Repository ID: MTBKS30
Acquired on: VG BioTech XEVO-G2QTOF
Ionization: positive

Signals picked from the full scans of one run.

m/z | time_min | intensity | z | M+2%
485.183 | 4.80 | 9.2e1 | - | -
602.203 | 4.80 | 4.3e1 | - | -
122.027 | 4.80 | 8.9e2 | - | -
651.233 | 4.80 | 2.3e2 | - | -
499.213 | 4.80 | 8.1e1 | - | -
630.193 | 4.81 | 1.6e2 | - | -
463.176 | 4.87 | 1.3e2 | - | -
528.183 | 4.87 | 1.4e2 | - | -
491.171 | 4.87 | 1.1e2 | - | -
631.205 | 4.88 | 1.6e2 | - | -
648.213 | 4.88 | 4.2e3 | 1 | -
122.027 | 4.88 | 5.8e2 | - | -
509.179 | 4.88 | 4.2e2 | - | -
631.187 | 4.88 | 1.3e2 | - | -
481.215 | 4.88 | 4.7e1 | - | -
527.195 | 4.89 | 4.7e2 | 1 | -
630.192 | 4.89 | 4.2e2 | - | -
527.202 | 4.89 | 2.5e2 | - | -
510.181 | 4.90 | 1.9e2 | - | -
485.177 | 4.90 | 1.1e2 | - | -
491.163 | 4.90 | 9.8e1 | - | -
633.195 | 4.90 | 2.2e1 | - | -
630.208 | 4.90 | 4.1e2 | - | -
509.189 | 4.90 | 3.4e2 | - | -
481.186 | 4.90 | 2.3e2 | - | -
443.175 | 4.90 | 8.0e1 | - | -
499.204 | 4.90 | 1.7e2 | - | -
651.192 | 4.92 | 4.9e1 | - | -
509.157 | 4.93 | 4.3e1 | - | -
607.167 | 5.02 | 1.7e2 | - | -
449.160 | 5.05 | 4.1e1 | - | -
481.185 | 5.13 | 5.2e2 | - | -
173.096 | 5.13 | 4.6e2 | - | -
155.085 | 5.13 | 3.3e2 | - | -
187.114 | 5.13 | 2.9e2 | - | -
463.158 | 5.13 | 1.0e2 | - | -
215.110 | 5.13 | 4.0e1 | - | -
151.077 | 5.13 | 3.8e1 | - | -
160.085 | 5.14 | 4.5e1 | - | -
147.073 | 5.17 | 3.6e1 | - | -
